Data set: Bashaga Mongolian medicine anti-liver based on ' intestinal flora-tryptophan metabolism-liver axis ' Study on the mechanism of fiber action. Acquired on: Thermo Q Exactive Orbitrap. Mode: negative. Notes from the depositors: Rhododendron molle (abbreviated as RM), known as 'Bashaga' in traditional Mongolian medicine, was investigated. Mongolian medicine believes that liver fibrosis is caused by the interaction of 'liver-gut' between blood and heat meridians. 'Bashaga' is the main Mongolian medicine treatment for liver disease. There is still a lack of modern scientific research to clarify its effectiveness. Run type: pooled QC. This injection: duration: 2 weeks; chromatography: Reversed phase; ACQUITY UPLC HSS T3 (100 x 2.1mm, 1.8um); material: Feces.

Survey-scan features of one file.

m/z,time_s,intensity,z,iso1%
371.1898,395,8.0e4,-,-
501.3220,395,8.0e4,-,-
305.8605,395,7.6e4,-,-
517.3167,395,5.8e4,-,-
335.8622,395,5.6e4,-,-
221.8420,395,5.5e4,-,-
321.8721,395,5.0e4,-,-
952.5942,395,3.9e4,-,-
216.8532,395,3.1e4,-,-
587.3234,395,2.8e4,-,-
106.0398,397,1.9e5,-,-
415.2704,397,1.8e5,-,-
614.3306,397,1.2e5,-,-
723.3804,397,1.2e5,1,44
145.9298,397,4.5e4,-,-
130.0398,397,3.1e4,-,-
194.9236,397,2.9e4,-,-
453.3011,400,3.4e5,-,-
515.3046,400,1.4e5,1,34
511.2730,400,5.8e4,-,-
425.2698,400,5.4e4,-,-
496.3358,400,4.7e4,-,-
489.3586,400,3.8e4,-,-
307.8560,402,5.0e5,-,-
324.8460,402,3.9e5,-,-
285.2071,402,3.8e5,-,-
308.8640,402,3.4e5,-,-
485.3273,402,3.0e5,-,-
588.3302,402,2.9e5,-,-
144.9422,402,2.1e5,-,-
554.7186,402,1.4e5,-,-
297.8271,402,1.3e5,-,-
353.8486,402,1.3e5,-,-
349.8670,402,1.1e5,-,-
325.8539,402,1.1e5,-,-
362.8754,402,1.1e5,1,23
143.9379,402,8.6e4,-,-
196.9257,402,8.1e4,-,-
524.2775,402,5.7e4,-,-
280.8687,402,5.3e4,-,-
306.8685,402,4.4e4,-,-
189.9308,402,4.0e4,-,-
421.7974,402,3.7e4,-,-
735.4442,402,3.6e4,-,-
117.9178,402,3.2e4,-,-
457.3322,404,3.6e5,1,37
603.2626,404,3.3e5,-,-
434.2674,404,3.0e5,-,-
422.2675,404,2.6e5,-,-
104.9267,404,1.9e5,-,-
521.2940,404,1.5e5,-,-
347.2230,404,1.3e5,-,-
187.9280,404,1.1e5,-,-
561.2550,404,7.2e4,-,-
322.8508,404,6.3e4,-,-
328.8275,404,3.1e4,-,-
161.8837,404,3.0e4,-,-
544.2649,404,3.0e4,-,-
637.1402,406,5.1e5,-,-
449.3277,406,2.6e5,1,32
532.2136,406,2.2e5,-,-
537.2153,406,2.1e5,-,-
500.2786,406,2.1e5,-,-
559.1974,406,2.0e5,-,-
836.4870,406,1.3e5,-,-
479.2471,406,1.1e5,-,-
119.9457,406,7.3e4,-,-
468.0328,408,5.2e5,-,-
449.2438,408,4.9e5,-,-
470.0293,408,4.3e5,-,-
643.3230,408,3.5e5,1,54
407.1162,408,3.5e5,-,-
516.1502,408,3.4e5,-,-
487.1019,408,2.9e5,-,-
390.1143,408,2.7e5,-,-
375.1790,408,2.7e5,-,-
539.2160,408,1.9e5,-,-
337.2057,408,1.9e5,-,-
527.2604,408,1.8e5,-,-
512.3074,408,1.7e5,-,-
515.3587,408,1.7e5,-,-
626.3326,408,1.7e5,-,-
451.2412,408,1.7e5,-,-
236.9170,408,1.7e5,-,-
616.3045,408,1.5e5,-,-
132.8989,408,1.3e5,-,-
265.2174,408,1.2e5,-,-
639.4475,408,1.1e5,-,-
602.3095,408,1.0e5,-,-
950.5806,408,9.6e4,-,-
551.3047,408,9.1e4,-,-
539.3588,408,7.3e4,-,-
179.8409,408,7.2e4,-,-
357.2287,408,6.8e4,-,-
105.9591,408,6.7e4,-,-
229.1805,408,6.2e4,-,-
567.3898,408,3.3e4,-,-
489.1947,410,5.1e5,1,33
313.2383,410,3.4e5,1,20
435.2747,410,3.3e5,-,-
554.3016,410,2.9e5,-,-
482.2524,410,2.7e5,-,-
425.2466,410,2.2e5,-,-
123.9008,410,1.2e5,-,-
612.3295,410,1.2e5,-,-
453.3218,410,1.0e5,-,-
539.3223,410,6.5e4,-,-
159.8776,410,6.3e4,-,-
519.3323,410,6.2e4,-,-
155.8960,410,5.8e4,-,-
635.4154,410,3.4e4,-,-
293.2123,413,2.0e5,-,-
504.3093,413,2.0e5,1,46
277.1807,413,1.5e5,-,-
383.2423,413,4.7e4,-,-
148.9418,413,3.6e4,-,-
451.3066,413,3.0e4,-,-
699.3804,415,2.5e5,1,45
190.0138,415,7.7e4,-,-
494.2526,415,5.6e4,-,-
422.2679,417,3.9e5,1,25
461.3274,417,2.8e5,1,33
487.3430,417,9.7e4,-,-
258.9158,417,7.1e4,-,-
479.3741,417,5.6e4,-,-
145.9406,417,4.7e4,-,-
404.8460,417,3.7e4,-,-
579.3299,417,3.4e4,-,-
239.9033,419,2.6e5,-,-
149.9120,419,2.5e5,-,-
352.8535,419,1.2e5,-,-
487.3066,419,1.0e5,-,-
188.8939,419,1.0e5,-,-
326.8300,419,7.9e4,-,-
166.8908,419,6.0e4,-,-
557.2734,419,5.4e4,-,-
249.8487,419,5.3e4,-,-
196.9059,419,5.0e4,-,-
567.2031,419,4.9e4,-,-
191.9279,419,4.5e4,-,-
263.8661,419,4.1e4,-,-
158.9776,419,3.8e4,-,-
553.3193,419,3.5e4,-,-
280.1243,419,3.5e4,-,-
197.9097,419,3.4e4,-,-
344.8648,419,3.4e4,-,-
225.1491,419,3.1e4,-,-
508.3557,419,3.1e4,-,-
494.1062,419,3.0e4,-,-
248.9215,419,2.8e4,-,-
125.8978,419,2.7e4,-,-
396.7883,419,2.7e4,-,-
179.9354,419,2.6e4,-,-
264.8739,419,2.5e4,-,-
316.8696,419,2.4e4,-,-
640.4496,419,2.2e4,-,-
207.9180,421,5.2e5,-,-
180.9181,421,4.9e5,-,-
415.2815,421,4.5e5,-,-
457.3329,421,4.3e5,1,37
601.2468,421,4.1e5,1,29
213.9160,421,4.1e5,-,-
324.8460,421,3.7e5,-,-
231.9313,421,2.8e5,-,-
392.2631,421,2.6e5,1,32
153.8989,421,1.8e5,-,-
178.9150,421,1.6e5,-,-
618.1546,421,1.6e5,-,-
180.8988,421,1.6e5,-,-
193.9100,421,1.4e5,-,-
501.3224,421,1.2e5,-,-
554.7186,421,1.2e5,-,-
295.7360,421,1.0e5,-,-
314.8175,421,9.9e4,-,-
469.2947,421,8.6e4,-,-
363.2215,421,8.1e4,-,-
146.0237,421,7.5e4,-,-
222.9130,421,7.1e4,-,-
299.7302,421,5.8e4,-,-
463.3434,421,5.6e4,-,-
215.8799,421,5.2e4,-,-
182.8959,421,5.1e4,-,-
221.8420,421,5.0e4,-,-
168.9305,421,5.0e4,-,-
341.8361,421,4.9e4,-,-
321.8720,421,4.5e4,-,-
492.7711,421,4.4e4,-,-
583.3270,421,4.4e4,-,-
299.8241,421,3.9e4,-,-
306.8686,421,3.9e4,-,-
480.7939,421,3.6e4,-,-
188.9120,421,3.5e4,-,-
515.7734,421,3.2e4,-,-
194.9237,421,3.2e4,-,-
420.8410,421,3.0e4,-,-
113.0231,421,3.0e4,-,-
326.9033,421,3.0e4,-,-
211.9207,421,3.0e4,-,-
296.8512,421,2.9e4,-,-
209.0662,421,2.9e4,-,-
